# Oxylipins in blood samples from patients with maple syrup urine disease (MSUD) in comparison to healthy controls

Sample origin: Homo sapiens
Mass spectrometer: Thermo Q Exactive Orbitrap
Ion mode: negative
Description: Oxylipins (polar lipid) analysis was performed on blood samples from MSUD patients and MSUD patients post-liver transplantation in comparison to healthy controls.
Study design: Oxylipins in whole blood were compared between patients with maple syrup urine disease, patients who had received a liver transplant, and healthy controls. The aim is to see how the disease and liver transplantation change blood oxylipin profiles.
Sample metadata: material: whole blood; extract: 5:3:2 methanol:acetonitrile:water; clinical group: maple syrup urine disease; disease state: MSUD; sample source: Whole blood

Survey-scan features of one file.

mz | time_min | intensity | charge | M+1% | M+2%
195.810 | 1.22 | 7.2e4 | - | - | -
249.005 | 1.23 | 5.4e5 | - | - | -
189.011 | 1.23 | 3.3e5 | - | - | -
248.985 | 1.23 | 2.0e5 | - | - | -
268.973 | 1.23 | 1.2e5 | - | - | -
233.007 | 1.23 | 1.0e5 | - | - | -
202.988 | 1.23 | 9.4e4 | - | - | -
447.926 | 1.23 | 9.2e4 | - | - | -
265.030 | 1.23 | 8.8e4 | - | - | -
233.994 | 1.23 | 8.8e4 | - | - | -
264.979 | 1.23 | 8.7e4 | - | - | -
287.062 | 1.23 | 8.3e4 | - | - | -
415.842 | 1.23 | 7.8e4 | - | - | -
440.133 | 1.23 | 7.6e4 | - | - | -
112.998 | 1.23 | 7.0e4 | - | - | -
276.986 | 1.24 | 2.6e5 | - | - | -
103.013 | 1.24 | 5.8e4 | - | - | -
439.129 | 1.24 | 3.7e5 | - | - | -
186.113 | 1.24 | 2.6e5 | - | - | -
303.040 | 1.24 | 1.6e5 | - | - | -
194.927 | 1.24 | 1.0e5 | - | - | -
497.044 | 1.24 | 8.7e4 | - | - | -
116.938 | 1.24 | 6.5e4 | - | - | -
116.919 | 1.24 | 6.5e4 | - | - | -
343.973 | 1.25 | 6.7e4 | - | - | -
190.882 | 1.25 | 6.5e4 | - | - | -
432.962 | 1.25 | 6.5e4 | - | - | -
377.052 | 1.25 | 1.9e5 | - | - | -
141.054 | 1.25 | 6.0e4 | - | - | -
483.119 | 1.26 | 1.8e5 | - | - | -
203.004 | 1.26 | 9.4e4 | - | - | -
199.058 | 1.26 | 8.6e4 | - | - | -
356.992 | 1.26 | 5.5e4 | - | - | -
131.035 | 1.27 | 2.2e5 | - | - | -
138.018 | 1.27 | 7.3e4 | - | - | -
232.109 | 1.27 | 7.6e4 | - | - | -
184.108 | 1.27 | 6.5e4 | - | - | -
420.181 | 1.28 | 3.1e5 | - | - | -
578.228 | 1.28 | 1.8e5 | - | - | -
332.927 | 1.28 | 1.0e5 | - | - | -
199.097 | 1.28 | 7.4e4 | - | - | -
275.104 | 1.28 | 7.4e4 | - | - | -
559.903 | 1.28 | 6.4e4 | - | - | -
137.045 | 1.28 | 5.9e4 | - | - | -
264.937 | 1.28 | 1.1e5 | - | - | -
127.075 | 1.28 | 7.0e4 | - | - | -
275.152 | 1.28 | 6.3e4 | - | - | -
230.104 | 1.28 | 6.0e4 | - | - | -
577.914 | 1.28 | 5.9e4 | - | - | -
368.148 | 1.29 | 3.6e5 | 1 | 19 | -
194.936 | 1.29 | 5.8e4 | - | - | -
348.905 | 1.30 | 2.1e5 | - | - | -
448.004 | 1.30 | 1.1e5 | - | - | -
386.159 | 1.30 | 8.4e4 | - | - | -
241.109 | 1.30 | 6.9e4 | - | - | -
376.043 | 1.30 | 6.7e4 | - | - | -
302.052 | 1.30 | 6.5e4 | - | - | -
204.077 | 1.30 | 5.9e4 | - | - | -
209.064 | 1.31 | 2.5e5 | - | - | -
411.926 | 1.31 | 1.2e5 | - | - | -
422.941 | 1.31 | 7.3e4 | - | - | -
135.044 | 1.31 | 6.3e4 | - | - | -
239.059 | 1.31 | 5.5e4 | - | - | -
131.035 | 1.32 | 1.7e5 | - | - | -
239.140 | 1.32 | 7.5e4 | - | - | -
473.953 | 1.32 | 7.4e4 | - | - | -
282.146 | 1.32 | 7.2e4 | - | - | -
254.115 | 1.32 | 6.3e4 | - | - | -
138.018 | 1.32 | 6.0e4 | - | - | -
291.408 | 1.32 | 9.2e4 | - | - | -
208.973 | 1.32 | 8.8e4 | - | - | -
335.874 | 1.33 | 5.3e5 | - | - | -
218.982 | 1.33 | 4.9e5 | - | - | -
576.911 | 1.33 | 3.7e5 | - | - | -
497.335 | 1.33 | 3.0e5 | 1 | 39 | -
549.170 | 1.33 | 2.9e5 | 1 | 18 | -
353.996 | 1.33 | 2.9e5 | - | - | -
311.141 | 1.33 | 1.9e5 | - | - | -
226.927 | 1.33 | 1.5e5 | - | - | -
487.306 | 1.33 | 1.5e5 | - | - | -
362.920 | 1.33 | 1.2e5 | - | - | -
264.967 | 1.33 | 1.2e5 | - | - | -
274.082 | 1.33 | 1.1e5 | - | - | -
456.201 | 1.33 | 1.1e5 | - | - | -
264.940 | 1.33 | 8.2e4 | - | - | -
452.802 | 1.33 | 8.1e4 | - | - | -
119.060 | 1.33 | 7.0e4 | - | - | -
594.877 | 1.33 | 6.6e4 | - | - | -
154.897 | 1.33 | 6.5e4 | - | - | -
344.017 | 1.33 | 6.3e4 | - | - | -
391.900 | 1.33 | 6.1e4 | - | - | -
156.915 | 1.33 | 6.0e4 | - | - | -
558.900 | 1.33 | 4.0e5 | - | - | -
158.974 | 1.33 | 2.2e5 | - | - | -
308.916 | 1.33 | 1.3e5 | - | - | -
377.136 | 1.33 | 1.2e5 | - | - | -
385.851 | 1.33 | 1.0e5 | - | - | -
524.939 | 1.33 | 9.5e4 | - | - | -
180.921 | 1.33 | 6.2e4 | - | - | -
154.086 | 1.34 | 2.1e5 | - | - | -
183.113 | 1.34 | 1.7e5 | - | - | -
139.086 | 1.34 | 1.2e5 | - | - | -
210.124 | 1.34 | 1.1e5 | - | - | -
166.086 | 1.34 | 1.1e5 | - | - | -
195.113 | 1.34 | 1.0e5 | - | - | -
317.863 | 1.34 | 9.6e4 | - | - | -
604.070 | 1.34 | 7.4e4 | - | - | -
190.949 | 1.34 | 6.8e4 | - | - | -
190.882 | 1.34 | 6.7e4 | - | - | -
210.950 | 1.34 | 6.6e4 | - | - | -
240.135 | 1.34 | 5.9e4 | - | - | -
214.108 | 1.34 | 5.9e4 | - | - | -
210.077 | 1.34 | 1.7e5 | - | - | -
216.124 | 1.34 | 1.4e5 | - | - | -
377.921 | 1.34 | 1.2e5 | - | - | -
164.034 | 1.34 | 8.4e4 | - | - | -
167.977 | 1.34 | 6.0e4 | - | - | -
411.983 | 1.35 | 1.7e5 | - | - | -
254.151 | 1.35 | 7.2e4 | - | - | -
155.902 | 1.35 | 6.5e4 | - | - | -
185.117 | 1.35 | 5.9e4 | - | - | -
158.081 | 1.36 | 2.6e5 | - | - | -
201.113 | 1.36 | 6.5e4 | - | - | -
141.054 | 1.36 | 5.9e4 | - | - | -
199.892 | 1.36 | 5.9e4 | - | - | -
194.936 | 1.36 | 5.7e4 | - | - | -
218.104 | 1.36 | 5.5e4 | - | - | -
182.081 | 1.36 | 1.3e5 | - | - | -
224.056 | 1.36 | 6.9e4 | - | - | -
327.936 | 1.36 | 5.4e4 | - | - | -
248.140 | 1.37 | 1.1e5 | - | - | -
264.964 | 1.37 | 8.3e4 | - | - | -
155.070 | 1.37 | 7.1e4 | - | - | -
114.074 | 1.37 | 6.3e4 | - | - | -
439.130 | 1.37 | 2.2e5 | - | - | -
418.166 | 1.38 | 2.6e5 | - | - | -
229.119 | 1.38 | 8.3e4 | - | - | -
436.176 | 1.38 | 5.5e4 | - | - | -
318.512 | 1.38 | 6.2e4 | - | - | -
217.119 | 1.38 | 5.6e4 | - | - | -
132.065 | 1.40 | 1.7e5 | - | - | -
211.108 | 1.40 | 1.0e5 | - | - | -
209.129 | 1.40 | 9.7e4 | - | - | -
118.050 | 1.40 | 9.0e4 | - | - | -
227.140 | 1.40 | 7.1e4 | - | - | -
168.102 | 1.40 | 6.7e4 | - | - | -
419.169 | 1.40 | 6.3e4 | - | - | -
117.059 | 1.40 | 5.5e4 | - | - | -
150.055 | 1.40 | 6.6e4 | - | - | -
126.066 | 1.40 | 6.1e4 | - | - | -
108.044 | 1.41 | 3.6e5 | - | - | -
255.135 | 1.41 | 2.9e5 | - | - | -
157.097 | 1.41 | 2.8e5 | - | - | -
131.035 | 1.41 | 2.3e5 | - | - | -
156.085 | 1.41 | 1.0e5 | - | - | -
122.060 | 1.41 | 8.8e4 | - | - | -
198.113 | 1.41 | 5.6e4 | - | - | -
243.135 | 1.41 | 1.0e5 | - | - | -
464.187 | 1.42 | 6.3e4 | - | - | -
103.013 | 1.42 | 5.9e4 | - | - | -
320.872 | 1.42 | 8.0e4 | - | - | -
175.013 | 1.42 | 5.4e4 | - | - | -
463.195 | 1.43 | 4.2e5 | - | - | -
384.901 | 1.43 | 1.1e5 | - | - | -
208.072 | 1.43 | 6.0e4 | - | - | -
502.779 | 1.43 | 5.4e4 | - | - | -
189.007 | 1.44 | 1.1e5 | - | - | -
146.024 | 1.44 | 1.1e5 | - | - | -
679.257 | 1.44 | 9.9e4 | - | - | -
136.893 | 1.44 | 9.3e4 | - | - | -
190.949 | 1.44 | 7.2e4 | - | - | -
286.970 | 1.44 | 7.1e4 | - | - | -
355.065 | 1.44 | 6.3e4 | - | - | -
361.104 | 1.44 | 1.3e5 | - | - | -
188.856 | 1.44 | 6.2e4 | - | - | -
114.055 | 1.44 | 6.1e4 | - | - | -
606.188 | 1.45 | 1.7e5 | 1 | 35 | -
216.909 | 1.45 | 1.4e5 | - | - | -
226.918 | 1.45 | 1.2e5 | - | - | -
626.888 | 1.45 | 1.1e5 | - | - | -
199.097 | 1.45 | 5.7e4 | - | - | -
223.108 | 1.45 | 8.3e4 | - | - | -
171.113 | 1.45 | 8.0e4 | - | - | -
197.129 | 1.45 | 8.0e4 | - | - | -
679.759 | 1.45 | 6.7e4 | - | - | -
137.071 | 1.46 | 4.5e5 | - | - | -
146.081 | 1.46 | 1.9e5 | - | - | -
181.097 | 1.46 | 3.1e5 | - | - | -
236.140 | 1.46 | 1.4e5 | - | - | -
173.092 | 1.46 | 7.7e4 | - | - | -
237.124 | 1.46 | 6.9e4 | - | - | -
250.156 | 1.46 | 6.8e4 | - | - | -
153.946 | 1.46 | 6.0e4 | - | - | -
321.869 | 1.47 | 1.1e5 | - | - | -
266.151 | 1.47 | 7.3e4 | - | - | -
262.156 | 1.47 | 5.4e4 | - | - | -
165.040 | 1.47 | 5.4e4 | - | - | -
180.912 | 1.48 | 2.4e5 | - | - | -
213.124 | 1.48 | 1.3e5 | - | - | -
270.146 | 1.48 | 7.3e4 | - | - | -
